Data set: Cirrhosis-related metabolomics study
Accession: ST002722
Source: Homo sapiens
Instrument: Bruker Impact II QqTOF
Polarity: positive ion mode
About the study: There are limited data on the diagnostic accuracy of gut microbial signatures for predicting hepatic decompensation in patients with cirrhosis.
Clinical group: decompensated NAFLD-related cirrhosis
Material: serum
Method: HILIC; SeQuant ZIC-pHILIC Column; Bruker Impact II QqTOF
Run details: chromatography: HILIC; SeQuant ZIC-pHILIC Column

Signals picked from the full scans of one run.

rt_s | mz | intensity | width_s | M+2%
508 | 224.1130 | 5.7e2 | 8 | -
509 | 103.0502 | 1.0e3 | 9 | -
513 | 261.1440 | 1.7e3 | 14 | -
513 | 290.0881 | 9.8e2 | 25 | -
513 | 538.1954 | 8.5e2 | 17 | -
513 | 731.6048 | 8.5e2 | 55 | -
516 | 295.1278 | 7.6e2 | 11 | -
516 | 514.7404 | 5.6e2 | 12 | -
518 | 542.2450 | 1.1e3 | 14 | -
518 | 522.2497 | 7.3e2 | 6 | -
518 | 542.2511 | 8.4e2 | 15 | -
518 | 114.1282 | 4.9e2 | 16 | -
521 | 99.0443 | 8.2e2 | 9 | -
522 | 148.0970 | 2.3e3 | 15 | -
522 | 135.0657 | 1.4e3 | 9 | -
522 | 152.0562 | 1.0e3 | 9 | -
522 | 117.0545 | 8.6e2 | 15 | -
522 | 88.0218 | 7.0e2 | 9 | -
522 | 102.0914 | 6.6e2 | 9 | -
522 | 196.0963 | 6.0e2 | 18 | -
522 | 158.1172 | 5.9e2 | 20 | -
522 | 435.2494 | 5.8e2 | 25 | -
524 | 651.3009 | 1.3e3 | 21 | -
524 | 160.1333 | 6.8e2 | 15 | -
524 | 526.3832 | 6.2e2 | 15 | -
530 | 315.2320 | 6.7e2 | 47 | -
530 | 247.1297 | 6.5e2 | 18 | -
533 | 127.0391 | 1.4e3 | 15 | -
536 | 280.1384 | 1.1e3 | 21 | -
536 | 205.1186 | 8.1e2 | 18 | -
539 | 107.0495 | 1.3e3 | 18 | -
539 | 146.1175 | 9.8e2 | 18 | -
539 | 523.3559 | 8.7e2 | 24 | -
539 | 100.1123 | 7.6e2 | 18 | -
542 | 921.4310 | 2.0e3 | 18 | -
542 | 222.0981 | 5.7e2 | 26 | -
545 | 810.6019 | 1.4e3 | 30 | -
545 | 840.3673 | 6.6e2 | 18 | -
545 | 423.1831 | 6.0e2 | 15 | -
545 | 148.0607 | 5.4e2 | 21 | -
545 | 780.5462 | 5.1e2 | 33 | -
548 | 781.3239 | 2.1e3 | 21 | -
551 | 716.3147 | 1.3e3 | 15 | -
551 | 221.0919 | 7.4e2 | 30 | -
554 | 525.7400 | 1.1e3 | 12 | -
557 | 839.3583 | 2.4e3 | 24 | -
557 | 200.1276 | 1.2e3 | 12 | -
557 | 523.3624 | 9.2e2 | 24 | -
557 | 813.6201 | 8.4e2 | 21 | -
557 | 494.3272 | 4.7e2 | 15 | -
560 | 772.8471 | 2.3e3 | 15 | -
560 | 84.0809 | 1.5e3 | 12 | -
560 | 657.8333 | 1.3e3 | 12 | -
560 | 734.5686 | 9.6e2 | 42 | -
560 | 757.6238 | 9.2e2 | 30 | -
560 | 620.2983 | 8.9e2 | 12 | -
560 | 730.5438 | 7.7e2 | 24 | -
560 | 128.0710 | 7.2e2 | 12 | -
560 | 282.1020 | 6.8e2 | 30 | -
560 | 746.5693 | 6.3e2 | 24 | -
560 | 717.5921 | 5.9e2 | 33 | -
563 | 732.5549 | 2.1e3 | 30 | -
563 | 756.5528 | 1.9e3 | 36 | -
563 | 808.5837 | 1.8e3 | 36 | -
563 | 628.2660 | 1.7e3 | 33 | -
563 | 499.2189 | 1.4e3 | 12 | -
563 | 225.0913 | 1.2e3 | 15 | -
563 | 580.2620 | 1.2e3 | 12 | -
563 | 229.1181 | 1.2e3 | 12 | -
563 | 811.6710 | 1.1e3 | 12 | -
563 | 294.1552 | 9.3e2 | 21 | -
563 | 772.5817 | 8.5e2 | 45 | -
563 | 813.6834 | 8.0e2 | 36 | -
563 | 228.1958 | 7.5e2 | 30 | -
566 | 794.3640 | 2.0e3 | 12 | -
566 | 810.5971 | 1.9e3 | 36 | -
566 | 689.5606 | 1.8e3 | 30 | -
566 | 731.6057 | 1.6e3 | 30 | -
566 | 424.3450 | 1.5e3 | 45 | -
566 | 806.5705 | 1.5e3 | 36 | -
566 | 676.5487 | 1.4e3 | 39 | -
566 | 812.6164 | 1.3e3 | 21 | -
566 | 729.3150 | 1.0e3 | 12 | -
566 | 785.6530 | 9.7e2 | 45 | -
569 | 129.1020 | 1.9e3 | 21 | -
569 | 757.3289 | 1.6e3 | 9 | -
569 | 146.0807 | 1.3e3 | 15 | -
569 | 154.0538 | 1.1e3 | 24 | -
569 | 247.1294 | 7.6e2 | 15 | -
572 | 143.0813 | 2.3e3 | 9 | -
572 | 315.2338 | 9.0e2 | 15 | -
575 | 663.2665 | 2.3e3 | 27 | -
575 | 671.7808 | 7.7e2 | 15 | -
581 | 168.1136 | 9.9e2 | 12 | -
584 | 83.0603 | 2.3e3 | 9 | -
584 | 204.0560 | 2.2e3 | 30 | -
587 | 282.0881 | 1.7e3 | 15 | -
587 | 300.2782 | 1.2e3 | 21 | -
587 | 152.0369 | 9.3e2 | 15 | -
587 | 191.1033 | 6.3e2 | 15 | -
